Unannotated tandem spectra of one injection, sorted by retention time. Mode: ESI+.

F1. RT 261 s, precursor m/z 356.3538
62.061 3
88.112 2
253.142 2
282.278 4
303.307 1
321.313 2
322.321 1
338.345 3
339.248 1
339.335 24
356.356 100

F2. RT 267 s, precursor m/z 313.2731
91.054 72
149.022 100
205.084 34
239.068 5
313.274 11

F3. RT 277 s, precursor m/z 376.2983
57.072 3
137.095 5
137.131 4
149.135 6
267.267 13
298.914 6
341.226 4
341.273 8
341.304 67
359.312 64
359.341 13
376.303 100

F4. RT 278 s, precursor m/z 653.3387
59.059 1
245.092 2
353.194 2
391.103 3
413.278 5
447.163 4
447.195 1
495.307 6
555.429 2
566.260 1
622.277 1
622.294 1
622.314 12
622.339 4
636.446 1
643.271 2
643.286 1
643.305 2
643.324 2
653.340 100

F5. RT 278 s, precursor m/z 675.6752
133.084 7
184.073 100
185.077 52
186.074 33
338.341 64
397.283 23
397.299 9
577.521 48
640.615 11
658.495 15
675.680 21

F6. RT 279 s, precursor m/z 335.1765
57.071 3
149.023 9
159.079 4
193.045 8
213.165 5
215.143 10
223.052 7
223.067 2
223.087 2
225.064 3
243.173 17
256.185 5
256.964 2
271.205 24
274.989 2
277.141 5
279.116 23
281.126 2
283.141 4
283.163 2
317.017 2
335.177 100

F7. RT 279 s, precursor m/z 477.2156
215.143 9
223.052 12
271.203 15
279.114 24
305.032 12
335.177 49
361.097 34
417.159 100
477.219 7

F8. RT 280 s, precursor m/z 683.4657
510.190 9
511.190 12
566.249 5
567.256 15
622.316 19
623.319 100
683.462 31

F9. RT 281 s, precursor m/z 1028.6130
565.251 5
621.311 100
638.337 57
1028.613 27

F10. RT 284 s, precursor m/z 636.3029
219.179 20
453.109 25
509.184 100
565.260 35
621.278 33
621.308 45
621.333 26

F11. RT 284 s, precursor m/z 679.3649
59.063 24
509.184 3
565.249 2
621.310 13
677.201 3
679.362 100

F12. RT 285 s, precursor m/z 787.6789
167.078 5
167.154 22
184.072 100
185.072 4
602.524 17
621.306 22
622.319 9
639.319 6
643.288 11
769.573 9
769.596 7
785.101 6

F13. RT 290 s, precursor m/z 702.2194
223.062 10
266.999 6
281.052 10
297.079 6
341.019 16
355.070 34
371.103 38
429.088 26
445.121 30
519.141 3
643.292 31
644.296 76
667.180 9
702.215 100

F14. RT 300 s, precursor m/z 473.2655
59.064 18
211.000 4
301.135 7
413.267 100
414.282 7
415.266 5
417.161 64
473.263 94

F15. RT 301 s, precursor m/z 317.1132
59.062 2
102.095 2
128.957 3
154.935 1
173.102 1
216.083 3
256.964 12
256.987 1
264.199 3
264.234 3
275.170 2
282.171 2
282.245 3
300.226 3
300.265 3
317.115 100

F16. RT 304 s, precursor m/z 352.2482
74.097 100
352.246 75

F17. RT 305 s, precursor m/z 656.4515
119.085 14
266.167 9
281.012 3
309.044 14
383.252 14
583.242 3
639.311 29
639.347 3
639.375 3
639.415 61
639.447 43
656.458 100

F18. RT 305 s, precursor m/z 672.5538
119.083 7
120.086 4
239.235 4
241.240 4
385.297 10
386.299 16
387.304 7
414.302 9
432.307 23
502.353 7
503.370 9
520.369 26
521.381 36
655.453 79
672.556 100

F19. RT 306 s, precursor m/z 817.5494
163.111 4
219.174 10
364.188 3
470.228 4
526.295 4
576.270 13
632.335 22
688.394 52
744.455 18
800.516 6
817.548 100

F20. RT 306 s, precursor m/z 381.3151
102.127 24
103.130 11
133.100 12
173.093 5
245.226 100
381.313 82

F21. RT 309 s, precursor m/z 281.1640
149.022 58
150.026 63
151.027 100
206.090 8
207.093 18
281.165 27

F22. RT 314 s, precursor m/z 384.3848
62.062 3
71.086 1
95.087 1
112.110 1
296.298 1
301.142 1
302.147 5
310.312 3
327.338 1
366.321 1
366.371 3
367.210 1
367.278 1
367.361 11
384.387 100

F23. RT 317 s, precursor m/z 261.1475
67.055 7
98.974 100
98.983 27
99.975 19
99.985 21
140.003 5
141.006 34
158.995 55
159.027 26
159.994 16
160.038 26
200.034 47
201.022 23
201.057 6
201.065 18

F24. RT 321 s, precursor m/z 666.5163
184.073 4
590.453 5
608.464 100
621.344 56
666.519 23

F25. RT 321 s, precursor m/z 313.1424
91.054 76
149.021 100
205.087 29
212.080 5
296.232 7
313.144 39

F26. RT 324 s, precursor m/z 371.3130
57.072 25
59.062 100
71.090 27
88.113 41
101.057 45
111.042 17
129.051 84
129.066 37
147.062 46
162.945 21
166.951 21
241.180 17
259.188 35
263.258 18
266.991 26
268.253 18
268.973 27
285.177 18
329.208 39
336.330 40
354.329 61
354.365 31

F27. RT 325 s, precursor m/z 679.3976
59.062 7
184.073 100
185.075 22
621.349 5

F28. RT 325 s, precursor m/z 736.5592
184.073 14
595.474 11
678.505 100
719.545 4

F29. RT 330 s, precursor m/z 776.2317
207.029 1
223.064 4
266.998 4
281.051 10
297.086 4
341.018 8
355.068 29
371.101 29
389.111 2
429.086 16
445.118 17
503.108 11
519.136 4
741.199 13
776.234 100

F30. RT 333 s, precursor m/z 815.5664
184.072 10
185.072 1
219.172 13
233.189 4
599.494 3
617.570 1
617.603 1
626.516 2
626.548 2
630.551 1
632.505 2
632.560 1
635.590 1
713.266 1
728.518 1
797.639 4
798.506 1
798.539 1
798.579 1
812.941 1
812.982 1
815.566 100

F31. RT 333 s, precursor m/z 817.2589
59.061 5
179.107 12
184.074 7
219.174 15
233.181 2
470.226 6
526.304 7
582.327 3
582.368 9
632.322 2
632.514 4
636.580 4
674.536 5
744.444 4
754.508 3
757.436 11
758.518 3
800.485 2
800.509 2
800.533 15
800.572 2
817.258 100

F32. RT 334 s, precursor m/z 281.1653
149.023 57
150.026 74
151.028 100
206.089 7
207.090 17
281.166 22

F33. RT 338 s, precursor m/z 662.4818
119.086 9
184.073 7
521.455 72
547.470 7
627.428 5
645.448 49
645.501 3
662.477 100

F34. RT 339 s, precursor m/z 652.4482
102.128 18
184.073 1
301.134 1
339.283 1
351.198 1
429.178 1
439.201 4
495.268 3
551.324 9
599.520 2
617.501 2
617.538 2
617.574 1
635.320 1
635.373 8
635.496 1
652.446 100

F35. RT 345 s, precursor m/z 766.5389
577.520 59
623.504 42
625.519 9
749.523 13
766.542 100

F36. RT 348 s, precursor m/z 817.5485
179.106 6
184.072 13
219.173 31
235.171 2
470.231 2
526.286 2
576.265 2
582.354 2
601.578 2
619.584 3
628.537 9
632.336 4
637.592 4
655.612 2
688.396 7
730.539 9
744.452 8
759.569 13
772.537 2
799.649 12
800.553 4
817.547 100

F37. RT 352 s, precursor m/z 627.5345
149.073 1
203.179 1
267.267 1
269.225 1
341.305 16
395.315 1
420.384 2
497.413 16
609.465 8
625.537 1
627.533 100

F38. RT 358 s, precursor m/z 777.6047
184.072 14
578.522 3
591.535 1
592.534 12
627.535 1
628.540 1
718.532 1
719.544 9
775.119 1
777.606 100

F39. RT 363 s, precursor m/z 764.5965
337.273 16
579.526 7
623.502 100
706.536 10

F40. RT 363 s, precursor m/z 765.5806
337.272 7
338.276 7
623.501 13
624.505 100
707.539 7

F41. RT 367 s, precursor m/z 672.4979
285.241 35
311.256 5
388.261 20
408.249 2
509.450 2
531.476 15
672.500 100

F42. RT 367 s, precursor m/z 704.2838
184.073 100
185.076 13

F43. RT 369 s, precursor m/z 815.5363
184.073 6
629.548 13
630.554 100
674.523 47
757.558 17

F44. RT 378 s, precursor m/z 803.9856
184.072 100
587.538 6
603.545 6
604.521 6
604.553 11
617.566 7
618.553 81
619.552 8
621.461 6
621.491 22
623.624 5
641.636 10
688.637 6
732.537 7
732.576 5
745.480 42
768.614 6
782.561 12
782.586 5
783.573 16
784.567 8
785.675 5

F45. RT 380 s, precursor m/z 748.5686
184.073 12
203.177 4
308.296 6
361.274 100
387.288 7
388.260 75
462.294 5
484.282 11
563.541 18
604.538 5
605.542 24
607.507 60
730.513 8
731.576 13

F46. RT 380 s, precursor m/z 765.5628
623.505 16
624.508 100

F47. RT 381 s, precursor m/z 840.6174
184.073 7
655.566 100
699.536 79
782.571 67

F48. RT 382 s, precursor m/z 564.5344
250.254 8
262.255 66
264.266 4
280.263 14
284.305 5
528.527 17
546.529 100
564.540 39

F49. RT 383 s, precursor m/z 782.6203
86.097 4
124.999 9
184.072 100
184.855 6
184.961 6
185.167 5
496.338 9
526.328 4
780.074 24

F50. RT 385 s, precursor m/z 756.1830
125.006 4
184.071 100
185.073 5
262.250 7
478.306 5
558.520 17
572.469 6
575.505 8
615.512 6
696.463 7
731.615 7
738.581 35
738.609 18
753.570 9
753.611 4

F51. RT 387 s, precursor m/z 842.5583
184.073 7
655.565 10
656.565 18
657.571 100
701.543 27
759.573 7
783.575 4
784.574 53

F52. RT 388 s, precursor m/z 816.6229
184.072 8
631.566 100
675.536 38
758.571 67

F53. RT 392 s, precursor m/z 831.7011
184.072 17
185.078 1
603.531 1
647.505 2
648.505 13
748.573 1
758.559 1
771.499 1
772.498 15
808.584 1
813.690 1
831.691 100

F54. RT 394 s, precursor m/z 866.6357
184.072 5
681.582 100
725.552 5
808.585 56

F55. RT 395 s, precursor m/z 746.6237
124.999 5
184.072 100
285.243 9
311.258 25
313.273 31
339.290 10
547.524 4
548.532 10
549.488 66
565.538 4
566.542 12
567.498 23
605.545 11
728.596 42
744.188 12

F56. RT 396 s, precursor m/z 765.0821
164.008 5
184.072 100
579.537 6
601.521 6
602.525 4
623.504 61
624.511 29
625.510 7
706.534 9
721.458 8
721.492 7
722.482 6
729.606 7
746.588 4
765.077 5

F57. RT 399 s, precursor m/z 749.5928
279.267 4
364.260 52
365.264 38
385.273 82
386.276 100
508.278 6
509.285 9
607.507 4
608.511 50
731.523 8

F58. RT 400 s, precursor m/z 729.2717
184.074 9
264.266 44
265.267 15
518.537 5
530.535 6
531.535 16
548.532 26
548.558 17
549.543 44
566.557 19
567.552 11
710.588 52
711.596 100

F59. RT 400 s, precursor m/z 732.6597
125.000 8
184.073 100
185.075 46
714.600 19
730.275 10

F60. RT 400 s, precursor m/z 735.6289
124.999 4
184.073 100
185.076 36
733.226 9

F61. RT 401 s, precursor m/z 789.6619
184.072 15
603.535 10
604.538 100
605.548 7
731.605 45

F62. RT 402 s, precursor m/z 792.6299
184.073 72
264.269 5
605.549 7
606.554 11
607.558 51
651.535 35
734.571 100

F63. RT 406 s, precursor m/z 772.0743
184.073 44
262.252 12
263.251 12
313.272 27
337.273 23
572.555 7
573.547 23
574.546 5
575.506 43
590.549 7
591.551 29
592.562 6
593.512 16
599.501 5
600.513 4
723.495 14
724.501 10
753.609 72
754.614 20
760.584 100
761.589 81
772.077 15

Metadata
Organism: Mus musculus
Material: sciatic nerve
Strain: C57BL/6
Treatment: high-fat diet, diet reversed to control
Time: 24 weeks of age
Data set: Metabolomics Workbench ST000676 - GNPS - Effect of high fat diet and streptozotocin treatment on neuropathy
